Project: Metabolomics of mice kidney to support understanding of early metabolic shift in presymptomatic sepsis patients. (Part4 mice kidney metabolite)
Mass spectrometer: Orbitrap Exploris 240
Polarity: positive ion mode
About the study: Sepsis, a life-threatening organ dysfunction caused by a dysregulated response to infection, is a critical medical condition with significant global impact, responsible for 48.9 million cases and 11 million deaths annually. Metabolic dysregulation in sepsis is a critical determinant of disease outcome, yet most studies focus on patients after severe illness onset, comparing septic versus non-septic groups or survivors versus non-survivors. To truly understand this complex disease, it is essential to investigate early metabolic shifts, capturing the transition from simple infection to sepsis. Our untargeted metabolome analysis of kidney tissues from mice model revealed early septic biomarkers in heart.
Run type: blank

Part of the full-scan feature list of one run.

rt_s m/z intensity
650 372.881 6.0e4
650 294.866 5.6e4
651 368.425 3.4e5
651 336.326 3.0e5
651 716.516 1.5e5
651 624.443 6.9e4
651 278.246 4.8e4
652 485.356 1.1e5
652 149.961 8.7e4
652 193.970 8.6e4
652 716.437 7.3e4
652 103.075 7.2e4
652 291.195 6.9e4
652 103.050 6.6e4
652 424.364 3.5e5
652 470.812 1.5e5
652 281.912 1.0e5
652 481.817 8.4e4
652 491.309 7.9e4
653 672.490 1.9e5
653 358.308 1.3e5
653 363.311 1.0e5
653 369.384 7.7e4
653 265.253 7.0e4
653 601.375 6.9e4
653 321.240 6.8e4
653 495.224 6.2e4
653 80.948 6.1e4
654 463.343 1.6e5
654 113.096 6.1e4
654 269.174 5.7e4
654 135.080 5.6e4
654 190.988 5.6e4
654 746.563 5.0e4
654 620.404 1.6e5
654 602.430 1.0e5
654 734.568 7.2e4
654 580.783 6.0e4
655 540.447 3.5e5
655 580.416 9.1e4
655 291.232 8.3e4
655 702.536 7.8e4
655 528.768 7.8e4
656 628.463 2.5e5
656 552.349 2.2e5
656 701.409 2.0e5
656 441.330 1.6e5
656 571.430 8.4e4
656 183.174 8.1e4
656 336.311 7.6e4
656 555.353 7.1e4
656 197.117 6.3e4
656 193.159 5.8e4
656 820.598 1.1e5
656 558.403 1.1e5
656 70.065 8.7e4
656 548.452 7.6e4
656 469.329 6.4e4
657 536.390 1.1e5
657 421.340 1.1e5
657 632.277 6.9e4
657 144.102 6.8e4
657 93.070 6.1e4
657 467.302 6.1e4
658 399.359 4.8e5
658 479.371 7.4e4
658 776.574 2.1e5
658 585.441 1.0e5
658 477.301 8.7e4
658 397.304 7.7e4
658 113.096 7.5e4
658 294.866 7.2e4
658 591.496 5.9e4
659 468.290 1.6e5
659 469.295 8.7e4
659 331.889 7.5e4
659 129.048 5.8e4
660 732.547 3.1e5
660 584.472 1.8e5
660 664.429 1.0e5
660 361.222 6.3e4
660 521.773 6.0e4
660 143.107 5.6e4
660 540.411 2.7e5
660 514.377 1.1e5
660 85.101 8.0e4
660 684.203 6.7e4
660 163.075 6.4e4
660 470.812 5.3e4
661 284.267 6.8e4
661 593.598 6.6e4
661 119.085 6.4e4
661 295.226 5.8e4
662 688.521 4.5e5
662 277.214 9.9e4
662 461.363 8.5e4
662 760.542 7.2e4
662 135.117 6.7e4
662 185.154 6.1e4
662 267.157 5.3e4
662 210.110 4.9e4
662 255.232 3.6e5
662 237.221 1.9e5
662 365.303 1.1e5
662 242.248 1.1e5
662 89.085 9.2e4
662 213.185 7.3e4
662 157.084 7.0e4
663 492.364 9.5e4
663 565.855 8.8e4
663 587.868 8.6e4
663 495.224 8.2e4
663 248.258 7.1e4
663 193.970 6.2e4
663 207.159 6.2e4
663 485.306 3.9e5
663 470.351 7.4e4
664 496.385 2.6e5
664 952.579 2.0e5
664 628.500 9.2e4
664 397.272 8.5e4
664 309.241 8.3e4
664 708.457 7.7e4
664 291.195 6.3e4
665 463.293 1.2e5
665 286.274 9.6e4
665 347.125 8.1e4
665 422.327 1.1e5
665 167.034 1.0e5
666 908.552 2.7e5
666 686.440 2.1e5
666 673.494 8.1e4
666 70.073 7.5e4
666 377.326 7.1e4
666 632.277 6.0e4
667 429.240 2.3e5
667 312.363 1.7e5
667 452.358 1.5e5
667 361.222 7.4e4
667 864.526 3.4e5
667 71.086 2.5e5
667 760.463 1.7e5
667 600.698 8.7e4
667 215.070 7.1e4
667 246.178 7.0e4
668 414.270 3.0e5
668 358.368 1.7e5
668 543.842 8.3e4
668 629.467 8.0e4
668 184.133 6.9e4
668 249.206 6.5e4
668 287.269 6.1e4
669 213.160 8.1e4
669 134.959 7.9e4
669 269.211 7.3e4
669 70.065 6.8e4
669 148.097 6.4e4
669 103.050 6.2e4
669 609.881 5.9e4
669 113.132 7.5e4
669 564.359 7.1e4
669 197.117 6.7e4
669 472.781 5.9e4
670 137.096 8.4e4
671 820.500 4.6e5
671 297.241 2.0e5
671 670.233 7.1e4
671 292.285 3.8e5
671 513.321 1.2e5
671 183.138 8.3e4
671 294.866 8.2e4
671 306.300 7.7e4
671 127.075 7.7e4
671 199.133 7.0e4
671 103.075 6.2e4
671 528.768 6.1e4
672 659.288 3.9e5
672 637.306 2.9e5
672 584.437 2.8e5
672 512.316 1.3e5
672 389.306 1.0e5
672 573.359 8.2e4
672 185.154 6.6e4
672 532.711 6.4e4
672 481.817 6.4e4
673 675.262 1.7e5
673 407.337 1.4e5
673 668.348 9.1e4
673 67.054 7.7e4
673 579.361 7.6e4
673 85.101 7.5e4
673 237.185 7.0e4
673 89.964 6.5e4
673 241.142 6.4e4
673 135.102 6.4e4
673 157.084 6.3e4
673 135.117 6.2e4
673 193.970 5.3e4
673 776.474 4.1e5
673 206.089 7.7e4
673 168.102 6.3e4
674 244.227 7.2e4
674 311.257 6.8e4
674 136.990 5.9e4
674 229.143 5.9e4
675 540.411 2.8e5
675 267.231 9.6e4
675 253.142 7.7e4
675 615.488 7.5e4
675 402.358 7.2e4
675 732.448 4.2e5
676 617.384 7.4e4
676 233.175 5.3e4
677 269.248 3.3e5
677 315.253 8.4e4
677 469.296 7.9e4
677 215.126 7.4e4
677 141.001 6.1e4
677 496.385 2.4e5
677 556.342 1.3e5
677 309.240 1.2e5
677 467.301 7.7e4
677 103.075 6.9e4
677 187.133 6.2e4
677 106.086 5.6e4
678 688.421 2.9e5
678 557.348 1.2e5
678 470.351 9.4e4
678 609.380 9.1e4
678 302.246 8.3e4
678 139.075 7.5e4
678 491.309 7.4e4
678 80.948 6.7e4
678 684.203 6.6e4
678 300.290 6.2e4
678 187.096 6.1e4
678 158.964 6.1e4
678 113.096 6.1e4
678 571.461 6.0e4
678 533.341 5.9e4
678 481.818 5.8e4
678 237.148 4.9e4
679 280.263 2.1e5
679 608.385 8.1e4
679 339.251 6.3e4
679 291.195 5.9e4
679 644.395 2.2e5
679 600.369 1.5e5
679 527.435 8.3e4
679 213.185 7.7e4
679 285.298 7.0e4
679 591.496 6.8e4
680 645.399 1.6e5
680 579.361 7.9e4
680 256.300 7.1e4
680 129.048 6.4e4
680 313.310 6.3e4
680 241.180 5.6e4
680 197.117 5.2e4
681 601.374 1.1e5
681 479.371 9.5e4
681 210.110 5.6e4
681 349.237 1.7e5
681 426.324 1.1e5
681 265.253 5.2e4
682 564.359 9.0e4
683 289.274 2.0e5
683 790.589 1.5e5
683 478.368 7.6e4
683 168.102 7.3e4
683 404.312 7.8e4
683 281.211 5.5e4
684 350.327 1.5e5
684 684.297 1.2e5
684 492.364 8.1e4
684 532.711 7.8e4
684 193.159 7.0e4
684 233.175 6.2e4
684 135.969 6.1e4
684 326.147 5.8e4
684 114.055 5.2e4
684 328.012 5.1e4
685 746.563 2.7e5
685 703.541 1.9e5
685 87.086 6.3e4
685 225.185 6.0e4
685 477.301 8.6e4
685 521.829 7.5e4
685 154.123 7.3e4
685 359.243 6.7e4
685 528.768 6.7e4
685 716.437 6.2e4
685 503.799 6.0e4
685 489.314 5.6e4
686 193.143 8.9e4
687 365.303 9.1e4
687 369.429 6.2e4
687 144.983 5.3e4
687 507.793 4.9e4
688 702.537 4.5e5
688 70.065 8.3e4
688 495.224 8.3e4
688 472.781 8.1e4
688 88.022 7.1e4
688 269.211 7.1e4
689 535.335 9.4e4
689 282.204 7.9e4
689 670.233 6.6e4
690 632.277 7.1e4
690 181.987 5.6e4
690 426.325 9.3e4
690 225.110 5.4e4
691 172.170 7.2e4
691 197.117 7.1e4
691 131.070 7.1e4
691 571.430 6.9e4
691 184.133 6.7e4
691 336.311 5.8e4
692 97.101 8.5e4
692 529.332 6.7e4
692 361.222 6.0e4
692 549.455 7.3e4
692 448.351 7.1e4
692 149.961 7.1e4
692 684.204 6.9e4
692 143.107 6.2e4
693 196.126 5.7e4
693 549.507 5.5e4
693 471.796 5.5e4
694 469.329 9.7e4
694 543.842 8.6e4
694 336.326 8.0e4
694 569.382 7.3e4
694 249.206 7.1e4
694 246.178 7.1e4
694 631.393 6.7e4
694 470.351 5.5e4
694 548.452 1.8e5
694 221.117 8.1e4
694 136.990 7.6e4
694 521.773 7.4e4
694 369.384 6.3e4
694 291.195 5.9e4
695 734.570 8.2e4
695 326.147 6.7e4
695 496.421 5.9e4
695 507.793 5.9e4
696 315.134 7.2e4
696 760.464 6.7e4
696 687.442 6.2e4
696 664.662 5.6e4
696 230.890 5.5e4
696 300.290 8.2e4
696 295.225 7.3e4
696 193.970 7.2e4
696 215.126 7.0e4
696 309.240 6.3e4
697 617.385 8.9e4
697 477.301 8.6e4
697 135.117 8.3e4
697 183.174 7.0e4
697 157.083 6.6e4
698 573.358 9.6e4
698 593.598 8.5e4
698 609.882 8.1e4
698 365.303 7.6e4
698 163.075 7.6e4
698 218.212 7.1e4
698 193.122 7.0e4
698 380.337 6.7e4
698 556.442 6.2e4
698 322.210 5.7e4
698 203.107 5.3e4
698 371.363 3.2e5
698 394.353 2.4e5
698 340.358 1.8e5
698 415.211 8.9e4
698 404.311 7.6e4
698 337.932 6.7e4
698 225.185 6.4e4
698 142.086 6.1e4
699 255.232 4.6e5
699 277.214 1.5e5
699 237.221 1.5e5
699 700.266 1.2e5
699 213.160 8.1e4
699 198.185 8.0e4
699 529.332 7.6e4
699 528.768 6.8e4
699 135.102 6.4e4
699 144.983 6.3e4
699 133.959 6.2e4
700 272.258 1.8e5
700 377.326 1.5e5
700 113.096 1.0e5
700 249.206 6.8e4
700 103.075 6.6e4
700 187.133 6.5e4
700 632.277 6.5e4
700 337.235 9.3e4
